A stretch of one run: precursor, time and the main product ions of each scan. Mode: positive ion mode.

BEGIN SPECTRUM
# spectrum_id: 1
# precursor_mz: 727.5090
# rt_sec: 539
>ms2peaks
158.9605 ... 9
226.9505 ... 9
255.9333 ... 8
262.2529 ... 15
337.0993 ... 7
429.2553 ... 6
469.2909 ... 6
471.2627 ... 7
661.4603 ... 8
685.4426 ... 11
686.4445 ... 11
706.0467 ... 7
706.1529 ... 9
707.1594 ... 7
708.8097 ... 6
723.5829 ... 6
724.1447 ... 10
724.5302 ... 8
724.5718 ... 12
725.5132 ... 9
725.9985 ... 9
727.5081 ... 100
END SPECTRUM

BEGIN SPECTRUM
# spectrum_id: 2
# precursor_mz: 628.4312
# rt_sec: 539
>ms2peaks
109.1069 ... 9
135.1164 ... 9
186.9912 ... 9
211.0921 ... 10
226.9492 ... 9
289.2419 ... 10
316.9057 ... 10
330.2150 ... 12
345.2005 ... 16
373.2307 ... 15
374.2357 ... 10
453.2891 ... 9
487.3300 ... 10
563.4588 ... 13
609.4137 ... 10
609.7410 ... 16
610.0713 ... 10
624.9437 ... 12
625.4796 ... 13
625.6522 ... 10
626.6500 ... 9
628.4368 ... 100
END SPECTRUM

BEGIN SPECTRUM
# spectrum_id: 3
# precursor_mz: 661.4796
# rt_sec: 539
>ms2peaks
225.0759 ... 23
226.9504 ... 38
249.1152 ... 11
265.9670 ... 19
359.2361 ... 13
365.1365 ... 15
365.2196 ... 12
375.2088 ... 12
377.2268 ... 12
389.2203 ... 16
403.2410 ... 50
417.3254 ... 11
433.3106 ... 12
549.3529 ... 16
559.4413 ... 12
594.4877 ... 12
631.4280 ... 14
658.4751 ... 44
658.5938 ... 25
659.4771 ... 86
659.7474 ... 14
661.4758 ... 100
END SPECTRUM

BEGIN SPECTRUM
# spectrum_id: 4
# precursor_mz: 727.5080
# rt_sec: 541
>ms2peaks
158.9617 ... 3
289.2046 ... 2
418.2290 ... 2
430.9170 ... 3
473.2800 ... 4
661.4750 ... 2
671.9224 ... 2
672.6752 ... 2
685.4368 ... 4
706.4770 ... 6
720.0505 ... 2
723.4764 ... 4
723.5688 ... 3
724.4697 ... 5
724.5458 ... 3
724.5862 ... 4
724.7159 ... 3
724.8047 ... 2
725.5083 ... 5
725.5560 ... 5
726.0077 ... 4
727.5097 ... 100
END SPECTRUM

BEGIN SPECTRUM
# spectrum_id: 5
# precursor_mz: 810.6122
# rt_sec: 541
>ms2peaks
129.9883 ... 23
157.1267 ... 14
226.9547 ... 33
265.9592 ... 24
275.1723 ... 14
294.9480 ... 13
322.1485 ... 14
347.2111 ... 13
371.1749 ... 13
419.2407 ... 14
489.3170 ... 14
501.2816 ... 26
559.3705 ... 14
661.4363 ... 13
750.4806 ... 13
762.5134 ... 15
765.8336 ... 13
790.1717 ... 14
807.6110 ... 13
808.2680 ... 14
808.5745 ... 21
810.6062 ... 100
END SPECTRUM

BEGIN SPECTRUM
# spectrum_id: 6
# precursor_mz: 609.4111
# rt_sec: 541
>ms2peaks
95.1016 ... 11
152.8907 ... 12
226.9502 ... 14
265.9632 ... 16
270.9753 ... 12
301.1964 ... 11
304.9721 ... 12
321.2319 ... 11
329.1677 ... 11
357.2085 ... 12
362.2460 ... 12
513.4806 ... 11
538.9510 ... 11
546.6556 ... 11
575.9097 ... 13
589.4218 ... 11
589.7453 ... 11
590.0737 ... 12
606.4733 ... 11
607.4553 ... 25
607.4920 ... 19
609.4099 ... 100
END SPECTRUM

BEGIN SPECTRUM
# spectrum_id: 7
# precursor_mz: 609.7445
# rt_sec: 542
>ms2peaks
135.0030 ... 15
158.9691 ... 15
200.9561 ... 16
207.1080 ... 18
226.9521 ... 23
265.1092 ... 16
265.9665 ... 26
268.1648 ... 19
277.2079 ... 15
291.2066 ... 15
299.1627 ... 17
304.9732 ... 17
327.1858 ... 16
437.1394 ... 16
489.2905 ... 15
538.3555 ... 16
539.3942 ... 17
578.9104 ... 17
589.7210 ... 15
606.4639 ... 33
607.4680 ... 32
609.7499 ... 100
END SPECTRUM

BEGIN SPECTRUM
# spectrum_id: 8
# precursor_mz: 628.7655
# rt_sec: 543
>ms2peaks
123.1165 ... 16
226.9507 ... 22
233.1110 ... 16
243.9466 ... 13
271.9031 ... 12
329.1979 ... 13
347.2244 ... 37
348.2206 ... 16
369.2373 ... 41
395.3919 ... 13
609.4152 ... 19
609.7361 ... 15
609.7847 ... 14
610.0811 ... 14
610.4190 ... 13
612.9117 ... 14
613.6652 ... 16
625.4769 ... 33
625.9305 ... 13
626.4907 ... 15
626.6645 ... 14
628.7650 ... 100
END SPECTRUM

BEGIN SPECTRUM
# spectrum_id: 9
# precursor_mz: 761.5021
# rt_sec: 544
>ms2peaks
226.9537 ... 30
285.0766 ... 7
357.1995 ... 7
365.1356 ... 9
461.2831 ... 7
568.9394 ... 8
605.9260 ... 8
717.8517 ... 9
727.5051 ... 100
728.0118 ... 68
728.1131 ... 9
728.5090 ... 21
729.0107 ... 26
734.9753 ... 8
735.4922 ... 8
738.8297 ... 8
743.7108 ... 8
757.5005 ... 9
757.5886 ... 17
757.9621 ... 7
758.5749 ... 18
759.5618 ... 31
END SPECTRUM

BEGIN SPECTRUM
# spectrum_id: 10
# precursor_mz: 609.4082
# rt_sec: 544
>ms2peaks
129.9897 ... 17
135.0004 ... 15
158.9614 ... 14
226.9534 ... 14
265.9670 ... 34
266.1398 ... 14
270.9693 ... 27
299.1841 ... 16
329.2081 ... 28
334.7943 ... 15
366.1509 ... 15
539.3109 ... 17
589.4013 ... 16
589.7357 ... 17
590.4213 ... 16
604.0918 ... 20
606.2932 ... 16
606.4635 ... 15
607.4385 ... 21
607.4802 ... 30
607.6797 ... 15
609.4164 ... 100
END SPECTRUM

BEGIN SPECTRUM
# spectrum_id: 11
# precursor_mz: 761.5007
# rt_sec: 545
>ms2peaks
265.9619 ... 13
388.2394 ... 8
673.4792 ... 8
720.1882 ... 10
720.7952 ... 8
727.5040 ... 100
728.0081 ... 82
728.3657 ... 8
728.5047 ... 56
729.0076 ... 18
730.0128 ... 11
733.8176 ... 10
734.1448 ... 8
757.5669 ... 10
757.8247 ... 10
758.5181 ... 11
758.5762 ... 19
758.6659 ... 12
758.7637 ... 9
759.2325 ... 8
759.5715 ... 21
759.9137 ... 8
END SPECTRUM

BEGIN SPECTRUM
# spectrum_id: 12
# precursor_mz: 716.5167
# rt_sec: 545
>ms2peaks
117.0920 ... 16
185.1371 ... 16
199.9729 ... 17
214.1536 ... 58
226.9485 ... 43
231.1951 ... 19
243.1767 ... 15
266.9883 ... 16
289.2497 ... 17
370.2602 ... 17
430.9012 ... 17
433.2857 ... 18
648.5637 ... 29
661.4012 ... 19
672.7982 ... 18
673.1232 ... 15
682.6913 ... 18
696.9915 ... 23
712.4960 ... 35
713.5497 ... 100
713.6409 ... 23
714.5343 ... 45
END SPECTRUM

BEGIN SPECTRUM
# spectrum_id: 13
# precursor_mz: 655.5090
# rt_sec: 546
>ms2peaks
135.9635 ... 13
155.0628 ... 13
158.9657 ... 10
172.1278 ... 10
190.1640 ... 11
197.9785 ... 13
210.2418 ... 11
226.9538 ... 33
243.9433 ... 11
343.2408 ... 11
361.2379 ... 15
366.2343 ... 12
371.2711 ... 13
401.2294 ... 11
430.8091 ... 11
447.2950 ... 10
586.4075 ... 11
588.4945 ... 11
601.2842 ... 12
653.4808 ... 11
653.5354 ... 12
655.5118 ... 100
END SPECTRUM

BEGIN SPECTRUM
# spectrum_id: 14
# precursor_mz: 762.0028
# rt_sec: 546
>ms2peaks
139.1189 ... 5
158.9606 ... 7
216.9215 ... 6
226.9508 ... 13
373.7351 ... 5
441.3651 ... 5
696.9973 ... 5
717.1641 ... 5
718.2296 ... 5
724.1627 ... 8
727.5060 ... 100
728.0084 ... 77
728.5131 ... 25
729.0137 ... 9
729.5143 ... 4
738.2293 ... 4
743.7321 ... 5
758.5679 ... 11
759.5681 ... 11
760.0124 ... 5
760.1732 ... 6
760.4419 ... 4
END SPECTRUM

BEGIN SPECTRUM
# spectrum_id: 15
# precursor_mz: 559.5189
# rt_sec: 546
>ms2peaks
107.0827 ... 7
109.0964 ... 10
148.9283 ... 9
170.1067 ... 7
205.0496 ... 12
217.0840 ... 7
218.0784 ... 9
226.9383 ... 7
233.1169 ... 28
233.1689 ... 11
234.1057 ... 7
245.1276 ... 8
263.1602 ... 18
291.1927 ... 8
301.1822 ... 8
334.0668 ... 10
357.1505 ... 8
427.4560 ... 9
444.9946 ... 8
459.9768 ... 8
557.9645 ... 11
559.5192 ... 100
END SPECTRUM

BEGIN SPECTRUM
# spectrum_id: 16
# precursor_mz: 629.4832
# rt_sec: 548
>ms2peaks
158.9642 ... 33
191.0400 ... 23
226.9511 ... 57
317.1735 ... 60
345.2081 ... 22
345.2346 ... 26
346.2413 ... 28
347.2202 ... 65
348.2298 ... 29
359.2219 ... 31
371.2268 ... 26
373.2352 ... 25
375.2516 ... 31
559.5176 ... 35
609.4058 ... 33
609.7466 ... 29
610.1045 ... 22
613.1530 ... 21
626.4305 ... 26
627.4679 ... 43
627.5394 ... 38
629.4745 ... 100
END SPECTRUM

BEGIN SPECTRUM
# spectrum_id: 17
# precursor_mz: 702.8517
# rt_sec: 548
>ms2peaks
129.9895 ... 10
154.8714 ... 8
158.9648 ... 21
226.9520 ... 100
226.9954 ... 7
265.9592 ... 8
294.9366 ... 10
362.9265 ... 26
417.2438 ... 7
430.9135 ... 30
445.2967 ... 9
552.3935 ... 9
633.5033 ... 19
650.6143 ... 8
683.4507 ... 8
684.9852 ... 7
699.5264 ... 17
700.4702 ... 11
700.5170 ... 11
700.7878 ... 9
700.9553 ... 7
701.1480 ... 11
END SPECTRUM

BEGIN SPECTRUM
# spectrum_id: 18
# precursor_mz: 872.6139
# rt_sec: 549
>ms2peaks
226.9538 ... 27
265.9586 ... 8
361.1984 ... 7
362.9204 ... 8
401.9394 ... 8
430.9142 ... 13
559.5150 ... 10
605.8932 ... 9
614.4094 ... 7
615.4097 ... 10
681.7882 ... 8
736.5344 ... 9
741.8653 ... 7
831.0574 ... 7
840.5975 ... 9
844.1273 ... 7
864.5472 ... 7
869.6411 ... 19
870.6194 ... 17
870.6531 ... 14
871.1130 ... 7
872.6095 ... 100
END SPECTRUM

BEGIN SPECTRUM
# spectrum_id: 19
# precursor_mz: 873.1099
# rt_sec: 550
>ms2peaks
158.9621 ... 10
226.9515 ... 26
251.1325 ... 9
265.9593 ... 20
337.1046 ... 11
362.9274 ... 22
388.8466 ... 6
401.9351 ... 9
430.9107 ... 9
469.9291 ... 12
490.3943 ... 6
605.8957 ... 8
613.4011 ... 10
741.8998 ... 7
804.5223 ... 7
813.8503 ... 7
865.5726 ... 8
869.6410 ... 25
870.1959 ... 7
870.6401 ... 23
870.8923 ... 9
873.1121 ... 100
END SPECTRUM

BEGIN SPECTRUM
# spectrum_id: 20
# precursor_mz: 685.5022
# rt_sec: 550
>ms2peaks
111.0113 ... 6
115.9875 ... 6
173.0813 ... 6
208.1219 ... 6
226.9486 ... 9
264.2708 ... 6
272.7229 ... 6
317.1739 ... 7
399.1942 ... 8
401.2293 ... 100
402.2320 ... 32
403.2366 ... 21
404.2346 ... 13
412.2416 ... 6
583.4012 ... 6
620.5259 ... 9
661.7787 ... 7
675.2292 ... 6
683.3533 ... 7
683.4894 ... 6
683.5314 ... 7
685.4990 ... 36
END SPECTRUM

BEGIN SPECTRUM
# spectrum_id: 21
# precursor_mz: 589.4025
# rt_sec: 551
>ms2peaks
142.9325 ... 10
149.0203 ... 11
164.1120 ... 8
203.0950 ... 9
276.1698 ... 12
303.1799 ... 14
318.9330 ... 9
327.3259 ... 8
463.7285 ... 8
516.3810 ... 9
520.0931 ... 13
523.2816 ... 9
566.9481 ... 11
586.0363 ... 12
586.4288 ... 12
586.5081 ... 10
587.3320 ... 9
587.4362 ... 26
587.4523 ... 17
587.4908 ... 11
587.5439 ... 25
589.4010 ... 100
END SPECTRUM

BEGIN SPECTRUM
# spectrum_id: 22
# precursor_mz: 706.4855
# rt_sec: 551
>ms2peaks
123.1052 ... 13
129.9765 ... 12
158.9635 ... 38
226.9517 ... 82
227.9517 ... 19
242.8665 ... 13
265.9640 ... 23
362.9227 ... 21
365.1349 ... 42
430.9147 ... 20
498.9029 ... 15
646.7690 ... 14
687.6982 ... 14
702.4973 ... 20
702.9869 ... 23
703.5007 ... 36
703.5453 ... 31
703.9849 ... 15
704.4913 ... 12
704.6057 ... 13
704.7783 ... 13
706.4814 ... 100
END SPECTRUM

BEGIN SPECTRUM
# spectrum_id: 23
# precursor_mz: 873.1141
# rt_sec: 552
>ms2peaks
226.9487 ... 16
265.9603 ... 12
291.1346 ... 4
295.9453 ... 4
358.1954 ... 4
401.9428 ... 5
430.9098 ... 8
469.9247 ... 9
498.8942 ... 5
537.9210 ... 6
559.5175 ... 4
615.4064 ... 6
814.5081 ... 5
861.5061 ... 5
868.7941 ... 5
869.5467 ... 8
869.5870 ... 12
869.6463 ... 11
870.6099 ... 5
870.6650 ... 11
871.2262 ... 5
873.1060 ... 100
END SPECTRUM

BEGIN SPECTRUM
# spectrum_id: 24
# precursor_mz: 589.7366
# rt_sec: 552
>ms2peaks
129.9867 ... 7
141.9925 ... 7
155.0691 ... 6
161.0869 ... 6
164.1068 ... 7
183.1116 ... 6
235.1227 ... 6
261.1462 ... 7
280.0819 ... 6
303.1171 ... 7
331.2232 ... 8
387.1700 ... 6
453.1438 ... 6
455.9801 ... 8
472.7430 ... 6
520.3695 ... 6
570.0676 ... 8
586.9077 ... 6
587.3751 ... 8
587.4550 ... 9
587.5411 ... 12
589.7391 ... 100
END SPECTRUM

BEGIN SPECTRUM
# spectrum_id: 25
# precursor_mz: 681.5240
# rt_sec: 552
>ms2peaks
106.9488 ... 8
116.8457 ... 8
123.0434 ... 7
126.0772 ... 7
188.0445 ... 8
217.0749 ... 11
267.1329 ... 8
357.2467 ... 12
365.1419 ... 14
371.1748 ... 7
399.2755 ... 8
401.2308 ... 100
401.2864 ... 8
402.2339 ... 15
403.2603 ... 7
429.2470 ... 7
545.3950 ... 8
649.1782 ... 8
678.5144 ... 8
679.0068 ... 7
679.5415 ... 11
681.5235 ... 32
END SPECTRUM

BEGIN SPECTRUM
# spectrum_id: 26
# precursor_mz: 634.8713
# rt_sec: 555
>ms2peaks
129.9925 ... 12
158.9636 ... 42
205.0866 ... 10
209.1175 ... 11
226.9509 ... 100
228.9738 ... 11
235.0010 ... 12
238.9499 ... 12
243.2077 ... 11
253.1346 ... 13
283.2662 ... 10
294.2957 ... 10
319.1747 ... 12
319.2067 ... 11
321.2529 ... 17
338.2742 ... 11
367.2015 ... 11
375.2515 ... 11
533.7780 ... 11
589.4017 ... 11
601.4695 ... 11
617.4537 ... 12
END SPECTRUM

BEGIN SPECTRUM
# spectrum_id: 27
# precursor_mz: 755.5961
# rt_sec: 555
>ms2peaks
107.0868 ... 7
197.9757 ... 6
226.9496 ... 10
352.8956 ... 7
362.9318 ... 8
365.1347 ... 6
386.2515 ... 6
401.9207 ... 8
430.9168 ... 8
475.3123 ... 6
711.3594 ... 7
719.4869 ... 9
727.4251 ... 7
731.1251 ... 7
736.2565 ... 7
751.8185 ... 7
752.5045 ... 8
753.0422 ... 14
753.5353 ... 9
753.5809 ... 25
754.0602 ... 7
755.5975 ... 100
END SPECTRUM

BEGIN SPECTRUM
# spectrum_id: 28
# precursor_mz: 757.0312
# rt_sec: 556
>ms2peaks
158.9636 ... 16
226.9512 ... 24
265.9564 ... 8
447.2745 ... 8
471.2995 ... 8
693.1056 ... 7
706.9005 ... 8
719.2358 ... 7
721.2017 ... 7
727.5001 ... 13
736.4822 ... 9
739.1522 ... 7
740.4720 ... 8
753.4905 ... 8
753.6311 ... 7
753.7980 ... 8
754.5105 ... 11
754.5562 ... 9
754.8264 ... 11
755.0276 ... 10
755.1617 ... 10
757.0264 ... 100
END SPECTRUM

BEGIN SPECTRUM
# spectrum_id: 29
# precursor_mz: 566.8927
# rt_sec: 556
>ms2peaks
61.9961 ... 15
136.0212 ... 15
138.9756 ... 15
149.0202 ... 12
158.9651 ... 42
160.9783 ... 11
209.1127 ... 12
226.2225 ... 13
226.9509 ... 100
226.9882 ... 14
227.9542 ... 11
267.1588 ... 12
294.9382 ... 12
329.2425 ... 17
331.1395 ... 12
362.9275 ... 36
363.9122 ... 11
385.2276 ... 12
430.9241 ... 17
433.2098 ... 13
495.2720 ... 17
501.3980 ... 12
END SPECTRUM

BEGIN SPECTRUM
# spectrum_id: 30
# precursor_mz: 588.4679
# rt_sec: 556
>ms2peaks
133.1055 ... 28
136.9505 ... 20
226.9550 ... 34
232.9050 ... 25
261.1467 ... 100
262.1542 ... 25
267.0190 ... 31
277.1377 ... 23
279.1475 ... 20
282.9546 ... 21
303.1628 ... 21
303.1981 ... 39
306.1543 ... 22
320.8462 ... 23
322.8797 ... 25
370.7151 ... 21
509.8446 ... 27
529.8841 ... 23
531.9506 ... 21
586.3952 ... 22
586.9229 ... 20
588.4659 ... 60
END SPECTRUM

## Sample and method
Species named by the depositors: Homo sapiens
Mass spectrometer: maXis
Study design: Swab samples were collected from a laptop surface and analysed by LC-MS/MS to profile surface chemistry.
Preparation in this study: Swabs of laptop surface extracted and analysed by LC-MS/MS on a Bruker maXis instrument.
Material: laptop surface swab
Setting: laptop surface
Project: laptop v3
Repository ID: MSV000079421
